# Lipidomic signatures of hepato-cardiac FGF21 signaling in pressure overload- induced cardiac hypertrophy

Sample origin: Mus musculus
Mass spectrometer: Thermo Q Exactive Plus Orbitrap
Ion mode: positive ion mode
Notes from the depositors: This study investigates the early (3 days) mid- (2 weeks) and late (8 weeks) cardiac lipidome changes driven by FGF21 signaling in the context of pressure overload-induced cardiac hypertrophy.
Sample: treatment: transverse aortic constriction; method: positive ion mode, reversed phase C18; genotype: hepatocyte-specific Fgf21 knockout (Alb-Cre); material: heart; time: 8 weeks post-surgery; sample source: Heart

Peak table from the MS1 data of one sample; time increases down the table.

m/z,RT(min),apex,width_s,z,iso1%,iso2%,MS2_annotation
235.1918,10.24,2.6e6,30,-,-,-,
785.6541,10.24,1.1e6,13,-,-,-,
781.6205,10.26,1.6e6,17,1,49,-,
772.6227,10.36,2.5e6,20,1,44,-,PC O-36:2; C44H86NO7P [M+H]+
762.6022,10.42,1.7e7,19,1,46,11,PC 34:0; C42H84NO8P [M+H]+
728.5601,10.61,1.4e7,11,1,44,11,
754.5759,10.61,1.9e6,13,1,48,-,
811.6698,10.64,8.4e6,13,1,49,14,SM 42:3;O2; C47H91N2O6P [M+H]+
184.0736,10.67,2.5e6,17,-,-,-,
788.6175,10.70,8.3e7,21,1,49,12,PC 36:1; C44H86NO8P [M+H]+
785.6546,10.70,1.0e7,13,1,48,13,SM 40:2;O2; C45H89N2O6P [M+H]+
235.1917,10.70,2.3e6,11,-,-,-,
810.6000,10.70,2.0e6,30,1,49,-,
780.5919,10.70,1.5e6,13,1,48,-,
790.5760,10.73,1.3e6,13,1,51,-,
264.2182,10.76,2.2e6,84,-,-,-,
796.5863,10.80,2.7e6,13,1,49,-,
820.5864,10.89,1.8e6,13,1,54,-,
235.1917,10.98,2.5e6,8,-,-,-,
730.5760,11.08,1.3e6,13,1,40,-,
720.5548,11.10,1.9e6,15,1,49,-,
235.1918,11.13,2.6e6,7,-,-,-,
814.6334,11.17,3.3e6,24,1,52,14,PC 38:2; C46H88NO8P [M+H]+
778.5759,11.23,1.1e6,15,-,-,-,
746.5708,11.45,5.2e6,17,1,46,11,
235.1919,11.45,2.5e6,34,-,-,-,
177.1238,11.57,1.6e6,201,-,-,-,
235.1918,11.82,2.6e6,8,-,-,-,
773.6545,11.85,8.0e6,19,1,46,12,SM 39:1;O2; C44H89N2O6P [M+H]+
235.1918,11.94,2.7e6,13,-,-,-,
235.1918,12.13,2.6e6,7,-,-,-,
264.2183,12.16,2.2e6,56,-,-,-,
830.6072,12.22,1.4e6,15,1,54,-,
780.5914,12.25,1.6e6,15,1,49,-,
804.5916,12.29,1.6e7,15,1,51,15,C47H83NO7P+
826.5736,12.32,1.2e6,17,1,48,-,
799.6702,12.35,2.5e6,17,1,50,-,SM 41:2;O2; C46H91N2O6P [M+H]+
264.2182,12.50,2.1e6,9,-,-,-,
264.2183,12.69,2.3e6,41,-,-,-,
235.1918,12.84,2.6e6,19,-,-,-,
235.1918,12.97,2.4e6,7,-,-,-,
730.5757,13.06,2.1e6,9,1,48,-,
572.4376,13.09,2.8e6,359,1,26,-,C28H62NO10+
813.6855,13.12,7.5e7,9,1,52,14,SM 42:2;O2; C47H93N2O6P [M+H]+
780.5917,13.12,8.5e6,7,1,46,-,
806.6073,13.12,2.2e6,9,1,61,-,
835.6677,13.12,1.4e6,11,-,-,-,
184.0736,13.15,7.1e6,9,-,-,-,
681.6515,13.15,1.9e6,18,1,47,-,
787.6700,13.19,1.2e8,8,1,48,12,
809.6519,13.19,1.9e6,9,-,-,-,
235.1918,13.22,3.0e6,13,-,-,-,C13H23N4+
790.6336,13.22,2.8e6,8,-,-,-,C44H89NO8P+
701.6202,13.22,2.2e6,20,1,47,-,
816.7201,13.22,1.5e6,19,1,55,-,
756.5918,13.25,7.2e6,6,-,-,-,
816.6493,13.25,7.1e6,9,1,45,-,PC 38:1; C46H90NO8P [M+H]+
368.4253,13.25,5.2e6,37,1,26,-,C25H54N+
264.2182,13.31,2.6e6,15,-,-,-,
235.1918,13.40,3.2e6,16,-,-,-,C13H23N4+
698.2562,13.43,2.3e6,9,1,54,-,
221.1762,13.49,2.9e6,320,-,-,-,C12H21N4+
174.1492,13.49,1.5e6,589,-,-,-,
801.6859,13.52,4.4e7,7,1,48,13,
800.7254,13.59,1.5e6,37,-,-,-,
779.5583,13.62,1.9e6,59,-,-,-,
983.8767,13.62,1.1e6,35,-,-,-,
235.1918,13.70,3.3e6,14,-,-,-,
162.1126,13.70,1.3e6,59,-,-,-,
778.5548,13.73,3.4e6,59,-,-,-,
815.7014,13.83,3.9e7,7,1,49,13,SM 42:1;O2; C47H95N2O6P [M+H]+
235.1917,13.86,3.5e6,7,-,-,-,
772.2752,13.95,3.9e6,9,-,-,-,
235.1918,13.98,3.4e6,9,-,-,-,
235.1919,14.19,3.6e6,20,-,-,-,
846.2939,14.34,4.1e6,7,1,72,55,
177.1238,14.43,2.4e6,173,-,-,-,
235.1918,14.58,5.6e6,14,-,-,-,
252.2183,14.58,4.7e6,507,-,-,-,
812.6559,14.61,2.2e8,5,1,58,17,
795.6301,14.61,2.0e8,5,-,-,-,
854.7035,14.61,7.8e7,5,-,-,-,
221.1762,14.61,4.2e6,116,-,-,-,C12H21N4+
264.2183,14.61,3.9e6,76,-,-,-,
277.1548,14.61,1.1e6,363,-,-,-,
235.1918,14.67,4.3e6,42,-,-,-,
599.5047,14.70,1.5e7,7,1,39,-,
647.5047,14.70,1.4e7,7,1,43,-,
162.1127,14.70,1.3e6,58,-,-,-,
599.5048,14.85,8.0e7,7,1,40,-,
1449.9812,14.85,1.5e7,5,1,84,44,
1467.0079,14.85,1.4e7,5,1,92,-,
816.7205,14.85,1.5e6,31,-,-,-,
264.2182,15.03,3.5e6,16,-,-,-,
162.1123,15.03,1.5e6,11,-,-,-,
601.5202,15.06,6.7e6,13,1,42,-,
894.7561,15.12,9.4e6,6,-,-,-,
944.7718,15.15,1.1e7,6,-,-,-,TG 58:10; C61H98O6 [M+NH4]+
946.7838,15.27,4.8e6,11,-,-,-,
162.1125,15.27,1.3e6,22,-,-,-,
920.7715,15.30,7.3e6,7,-,-,-,TG 56:8; C59H98O6 [M+NH4]+
970.7871,15.33,3.2e6,11,-,-,-,
870.7563,15.39,9.5e6,7,-,-,-,TG 52:5; C55H96O6 [M+NH4]+
920.7717,15.42,2.5e7,5,1,61,-,
946.7872,15.42,9.6e6,5,1,64,-,
1018.8449,15.42,7.3e6,7,1,72,-,
962.8188,15.42,6.6e6,7,1,66,-,
235.1918,15.42,4.6e6,9,-,-,-,
660.4902,15.42,2.8e6,360,-,-,-,
162.1124,15.48,1.3e6,9,-,-,-,
922.7872,15.54,1.0e7,5,1,71,-,
1020.8596,15.54,4.3e6,18,-,-,-,
948.8024,15.54,4.2e6,7,1,71,-,
964.8330,15.54,3.8e6,11,-,-,-,
528.4116,15.57,2.4e6,359,-,-,-,
748.5428,15.57,2.3e6,359,-,-,-,
484.3849,15.60,2.1e6,359,-,-,-,
846.7559,15.63,6.5e6,7,1,67,-,TG 50:3; C53H96O6 [M+NH4]+
177.1238,15.63,2.5e6,83,-,-,-,
872.7716,15.66,9.7e7,5,-,-,-,
898.7868,15.66,9.7e7,9,-,-,-,TG 54:5; C57H100O6 [M+NH4]+
235.1918,15.66,4.9e6,21,-,-,-,
264.2182,15.66,4.6e6,31,-,-,-,
186.1239,15.66,3.6e6,59,-,-,-,
704.5165,15.66,2.5e6,360,-,-,-,
200.1397,15.66,2.1e6,105,-,-,-,
285.3345,15.66,1.2e6,158,-,-,-,
800.7253,15.66,1.1e6,81,-,-,-,
266.1387,15.66,1.1e6,357,-,-,-,
896.7717,15.69,8.9e6,7,-,-,-,TG 54:6; C57H98O6 [M+NH4]+
994.8451,15.69,2.8e6,11,-,-,-,
1022.8739,15.69,1.6e6,20,-,-,-,
924.8030,15.81,4.7e6,14,1,57,-,
966.8494,15.81,1.6e6,11,1,81,-,
950.8166,15.81,1.5e6,11,-,-,-,
836.5955,15.81,1.3e6,311,-,-,-,
162.1126,15.84,1.5e6,32,-,-,-,
235.1918,15.90,5.6e6,7,1,14,-,
792.5693,15.90,1.6e6,359,-,-,-,
440.3585,15.90,1.5e6,357,-,-,-,
262.2278,15.90,1.1e6,337,-,-,-,
900.8028,15.93,3.4e7,7,-,-,-,
221.1762,15.93,4.6e6,84,-,-,-,C12H21N4+
926.8170,15.93,4.6e6,11,-,-,-,TG 56:5; C59H104O6 [M+NH4]+
264.2182,15.93,4.2e6,76,-,-,-,
235.1918,15.99,4.2e6,14,1,18,-,
235.1917,16.29,4.2e6,9,-,-,-,
235.1918,16.38,4.4e6,28,-,-,-,
162.1124,16.38,1.5e6,16,-,-,-,
177.1238,16.49,2.7e6,107,-,-,-,
162.1125,16.55,1.3e6,14,-,-,-,
222.1678,16.55,1.1e6,21,-,-,-,
162.1126,16.88,1.5e6,30,-,-,-,
222.1495,17.02,1.1e6,640,-,-,-,
264.2182,17.09,3.4e6,39,-,-,-,
235.1919,17.21,4.5e6,27,-,-,-,
221.1762,17.38,4.1e6,43,-,-,-,C12H21N4+
162.1126,17.44,1.5e6,32,-,-,-,
187.1524,17.65,1.5e6,400,-,-,-,
162.1125,17.82,1.5e6,34,-,-,-,
168.1022,17.88,1.2e6,353,-,-,-,
177.1237,17.94,2.3e6,27,-,-,-,
174.1128,17.97,4.8e6,357,-,-,-,
221.1761,17.97,4.0e6,12,-,-,-,
320.2809,18.00,1.2e6,294,-,-,-,
264.2182,18.21,3.1e6,37,-,-,-,
221.1761,18.24,4.2e6,16,-,-,-,
234.1854,18.27,4.7e6,362,-,-,-,
156.1025,18.27,1.7e6,371,-,-,-,
216.1597,18.27,1.5e6,368,-,-,-,
154.0865,18.27,1.2e6,324,-,-,-,
244.1908,18.33,6.1e6,368,-,-,-,
224.1648,18.36,1.7e6,377,-,-,-,
206.1541,18.44,4.6e6,351,-,-,-,
215.1837,18.44,1.6e6,357,-,-,-,
176.0709,18.44,1.1e6,355,-,-,-,
296.2220,18.47,2.7e6,364,-,-,-,
283.2016,18.47,1.1e6,351,-,-,-,
297.1809,18.50,1.8e6,365,-,-,-,
283.1652,18.50,1.4e6,329,-,-,-,
557.3991,18.53,2.2e6,240,-,-,-,
162.1126,18.53,1.5e6,43,-,-,-,
228.1786,18.53,1.1e6,385,-,-,-,
293.2165,18.59,1.7e6,288,-,-,-,
259.2097,18.59,1.5e6,364,-,-,-,
240.2151,18.59,1.1e6,316,-,-,-,
221.1761,18.62,4.5e6,23,-,-,-,C12H21N4+
242.2114,18.62,1.3e6,361,-,-,-,
184.1697,18.65,7.4e6,609,-,-,-,
236.1651,18.65,2.0e6,362,-,-,-,
198.1855,18.65,1.4e6,441,-,-,-,
272.2220,18.68,2.9e6,364,-,-,-,
251.1391,18.68,1.2e6,351,-,-,-,
292.2495,18.71,3.9e7,287,1,17,-,
176.1437,18.71,2.2e7,360,1,13,-,C12H18N+
162.1279,18.71,1.1e7,364,-,-,-,C11H16N+
263.2118,18.71,4.9e6,363,-,-,-,
225.1792,18.71,3.6e6,354,-,-,-,
616.4639,18.71,2.8e6,359,1,33,-,C30H66NO11+
307.2684,18.71,2.6e6,294,-,-,-,
297.2172,18.71,2.1e6,354,-,-,-,
271.2017,18.71,1.2e6,355,-,-,-,
258.2064,18.74,9.1e6,386,-,-,-,
252.1231,18.74,3.5e6,364,-,-,-,
332.2809,18.74,3.4e6,254,-,-,-,
543.3835,18.74,1.5e6,233,-,-,-,
296.2332,18.74,1.5e6,337,-,-,-,
162.0915,18.74,1.2e6,195,-,-,-,
322.2126,18.74,1.1e6,349,-,-,-,
292.2132,18.77,9.8e6,367,-,-,-,
347.2918,18.77,3.9e6,274,1,21,-,
306.2652,18.80,1.4e7,352,-,-,-,
333.2761,18.80,2.5e6,256,-,-,-,
239.1947,18.80,2.0e6,354,-,-,-,
224.1758,18.83,2.6e7,358,-,-,-,
257.1860,18.83,3.2e6,365,-,-,-,
277.2274,18.83,1.7e6,365,-,-,-,
160.0759,18.86,1.3e6,355,-,-,-,
261.1234,18.86,1.3e6,357,-,-,-,
279.1704,18.86,1.2e6,312,-,-,-,
220.1698,18.92,4.2e6,331,-,-,-,C14H22NO+
306.2288,18.92,3.8e6,330,-,-,-,
258.1813,18.92,2.5e6,224,-,-,-,
267.1703,18.92,1.9e6,370,-,-,-,
163.1312,18.92,1.4e6,329,-,-,-,
203.1545,18.95,8.9e7,360,1,13,-,C13H19N2+
237.1599,18.95,2.5e7,362,1,15,7,C13H21N2O2+
256.2019,18.95,2.4e7,321,1,13,25,C13H26N3O2+
217.1701,18.95,2.4e7,307,1,15,-,C14H21N2+
277.2023,18.95,1.9e7,170,1,14,19,
270.2176,18.95,1.4e7,358,1,17,17,C14H28N3O2+
241.1911,18.95,1.3e7,358,-,-,-,C13H25N2O2+
284.2332,18.95,1.0e7,349,1,16,18,
261.1962,18.95,9.8e6,278,1,15,-,
177.1233,18.95,6.0e6,9,-,-,-,
283.2492,18.95,5.1e6,352,-,-,-,
244.1657,18.95,4.5e6,15,-,-,-,
231.1857,18.95,4.2e6,255,-,-,-,
306.2176,18.95,3.9e6,254,-,-,-,
308.2332,18.95,3.9e6,254,-,-,-,
253.1547,18.95,3.5e6,254,-,-,-,
215.1392,18.95,3.4e6,278,-,-,-,
249.1963,18.95,3.2e6,365,-,-,-,
191.1397,18.95,3.1e6,17,-,-,-,
298.2488,18.95,3.0e6,251,-,-,-,
295.2016,18.95,1.9e6,278,-,-,-,
239.1390,18.95,1.7e6,370,-,-,-,
187.1443,18.95,1.6e6,258,-,-,-,
265.1547,18.95,1.6e6,279,-,-,-,
281.1860,18.95,1.5e6,372,-,-,-,
275.2119,18.95,1.5e6,258,-,-,-,
159.1044,18.95,1.4e6,357,-,-,-,
320.2333,18.95,1.3e6,361,-,-,-,
309.2172,18.95,1.2e6,338,-,-,-,
294.1812,18.95,1.1e6,376,-,-,-,
290.1864,18.95,1.1e6,350,-,-,-,
236.1759,18.98,7.7e7,321,1,15,7,C13H22N3O+
332.3310,18.98,2.4e7,25,1,25,-,
242.1863,18.98,1.8e7,17,1,11,76,
179.1181,18.98,1.5e7,337,1,12,-,
238.1550,18.98,1.3e7,21,1,14,-,
193.1338,18.98,1.2e7,323,1,11,-,
174.1280,18.98,1.2e7,328,1,11,28,C12H16N+
211.1443,18.98,1.2e7,47,1,13,-,C11H19N2O2+
360.3624,18.98,9.9e6,9,1,30,-,
161.1075,18.98,9.7e6,308,-,-,-,
207.1494,18.98,8.5e6,361,-,-,-,
290.2227,18.98,8.1e6,14,-,-,-,
190.1342,18.98,7.4e6,12,-,-,-,
190.1230,18.98,6.0e6,14,-,-,-,
237.1961,18.98,6.0e6,356,-,-,-,
233.1650,18.98,5.8e6,316,-,-,-,
230.1500,18.98,5.3e6,12,-,-,-,
293.2222,18.98,5.2e6,122,-,-,-,
243.1704,18.98,4.1e6,249,-,-,-,
229.1548,18.98,4.0e6,247,-,-,-,
218.1542,18.98,3.8e6,5,-,-,-,
201.1600,18.98,3.7e6,347,-,-,-,
247.1442,18.98,3.6e6,12,-,-,-,
246.1602,18.98,3.5e6,17,-,-,-,
188.1436,18.98,3.2e6,9,-,-,-,
259.1917,18.98,3.2e6,10,-,-,-,
216.1345,18.98,3.1e6,10,-,-,-,
294.2174,18.98,3.1e6,99,-,-,-,
201.1388,18.98,3.1e6,7,-,-,-,
178.1076,18.98,3.0e6,16,-,-,-,
192.1232,18.98,3.0e6,14,-,-,-,
256.1809,18.98,2.9e6,9,-,-,-,
163.1080,18.98,2.8e6,8,-,-,-,
296.1968,18.98,2.7e6,67,-,-,-,
260.1758,18.98,2.7e6,60,-,-,-,
284.2443,18.98,2.5e6,9,-,-,-,
204.1385,18.98,2.2e6,7,-,-,-,
321.2761,18.98,2.1e6,26,-,-,-,
317.2336,18.98,1.9e6,12,-,-,-,
227.1391,18.98,1.9e6,165,-,-,-,
225.1234,18.98,1.9e6,23,-,-,-,
309.2284,18.98,1.7e6,29,-,-,-,
275.1754,18.98,1.6e6,14,-,-,-,
269.2223,18.98,1.4e6,325,-,-,-,
331.2492,18.98,1.3e6,79,-,-,-,
293.1971,18.98,1.3e6,88,-,-,-,
150.0916,18.98,1.3e6,343,-,-,-,
335.2441,18.98,1.3e6,58,-,-,-,
291.2068,18.98,1.2e6,312,-,-,-,
222.1603,19.00,1.7e8,12,1,13,-,
191.1545,19.00,1.5e8,17,1,13,1,C12H19N2+
177.1388,19.00,9.3e7,15,1,11,-,C11H17N2+
163.1231,19.00,6.7e7,7,1,11,-,C10H15N2+
228.1708,19.00,4.6e7,16,1,11,23,C11H22N3O2+
194.1654,19.00,3.9e7,17,1,12,-,
211.1806,19.00,3.9e7,247,1,13,-,
241.2023,19.00,3.5e7,14,1,11,-,
197.1651,19.00,3.1e7,19,1,14,-,C11H21N2O+
165.1388,19.00,2.4e7,16,1,8,-,
176.1185,19.00,2.1e7,7,-,-,-,
264.2182,19.00,2.1e7,12,1,12,15,
260.2122,19.00,2.0e7,12,1,16,-,
196.1810,19.00,1.8e7,12,1,11,-,C11H22N3+
195.1495,19.00,1.8e7,350,1,11,-,C11H19N2O+
278.2339,19.00,1.6e7,92,1,15,8,
208.1810,19.00,1.6e7,16,1,12,-,C12H22N3+
245.1650,19.00,1.6e7,10,-,-,-,
225.2073,19.00,1.4e7,12,1,14,-,
151.1232,19.00,1.3e7,16,-,-,-,C9H15N2+
275.2231,19.00,1.3e7,14,1,15,-,
284.3311,19.00,1.2e7,7,-,-,-,
291.2542,19.00,1.2e7,10,1,16,-,
160.1123,19.00,1.2e7,301,1,13,21,
255.2179,19.00,1.1e7,12,1,13,-,
182.1654,19.00,9.5e6,19,-,-,-,C10H20N3+
180.1497,19.00,9.4e6,23,-,-,-,C10H18N3+
167.1181,19.00,9.3e6,319,-,-,-,C9H15N2O+
254.2226,19.00,8.8e6,12,-,-,-,
220.1811,19.00,8.8e6,16,-,-,-,C13H22N3+
221.1762,19.00,8.3e6,29,-,-,-,C12H21N4+
231.1493,19.00,8.2e6,12,-,-,-,
227.1867,19.00,8.2e6,12,-,-,-,
287.2118,19.00,7.3e6,7,-,-,-,
210.1603,19.00,7.1e6,21,-,-,-,C11H20N3O+
197.1287,19.00,6.9e6,258,-,-,-,
240.2070,19.00,6.9e6,16,-,-,-,
266.2338,19.00,6.5e6,14,-,-,-,
259.1806,19.00,6.4e6,10,-,-,-,
197.2014,19.00,6.2e6,10,-,-,-,
273.2073,19.00,6.2e6,129,-,-,-,
252.1706,19.00,6.2e6,23,-,-,-,
175.1233,19.00,6.0e6,17,-,-,-,
202.1188,19.00,6.0e6,10,-,-,-,
280.2019,19.00,5.9e6,14,-,-,-,
208.1446,19.00,5.9e6,21,-,-,-,C11H18N3O+
269.1761,19.00,5.9e6,7,-,-,-,
226.1914,19.00,5.8e6,17,-,-,-,
280.2494,19.00,5.5e6,40,-,-,-,
206.1734,19.00,5.5e6,367,-,-,-,
281.2335,19.00,5.4e6,16,-,-,-,
307.2604,19.00,5.4e6,12,-,-,-,
239.2230,19.00,5.4e6,14,-,-,-,
220.1447,19.00,5.1e6,285,-,-,-,
291.2179,19.00,5.1e6,120,1,22,-,
287.2229,19.00,5.0e6,12,-,-,-,
293.2335,19.00,5.0e6,17,-,-,-,
166.1341,19.00,5.0e6,17,-,-,-,
300.2070,19.00,5.0e6,12,-,-,-,
290.2339,19.00,4.9e6,365,-,-,-,
207.1858,19.00,4.8e6,16,-,-,-,
150.1280,19.00,4.7e6,168,-,-,-,C10H16N+
233.1762,19.00,4.7e6,14,-,-,-,
266.1863,19.00,4.6e6,58,-,-,-,
267.1815,19.00,4.5e6,19,-,-,-,
247.1806,19.00,4.4e6,172,-,-,-,
263.1867,19.00,4.3e6,23,-,-,-,
243.1857,19.00,4.2e6,10,-,-,-,
304.2496,19.00,4.0e6,334,-,-,-,
288.2434,19.00,4.0e6,8,-,-,-,
253.2386,19.00,3.9e6,14,-,-,-,
274.2278,19.00,3.8e6,14,-,-,-,
301.2386,19.00,3.7e6,140,-,-,-,
164.1185,19.00,3.7e6,88,-,-,-,
152.1184,19.00,3.6e6,14,-,-,-,
284.2121,19.00,3.6e6,8,-,-,-,
153.1025,19.00,3.6e6,314,-,-,-,
206.1290,19.00,3.6e6,12,-,-,-,
282.1811,19.00,3.6e6,17,-,-,-,
167.1545,19.00,3.5e6,15,-,-,-,
176.1073,19.00,3.4e6,12,-,-,-,
261.2073,19.00,3.4e6,35,-,-,-,
226.1551,19.00,3.4e6,19,-,-,-,
240.2183,19.00,3.3e6,8,-,-,-,
279.2285,19.00,3.3e6,7,-,-,-,
274.1914,19.00,3.3e6,14,-,-,-,
268.2019,19.00,3.2e6,104,-,-,-,
212.1395,19.00,3.2e6,17,-,-,-,
305.2335,19.00,3.2e6,44,-,-,-,
268.2382,19.00,3.1e6,10,-,-,-,
276.2179,19.00,3.0e6,14,-,-,-,
209.2014,19.00,3.0e6,14,-,-,-,
261.1599,19.00,2.9e6,19,-,-,-,
296.2444,19.00,2.8e6,12,-,-,-,
292.2020,19.00,2.7e6,16,-,-,-,
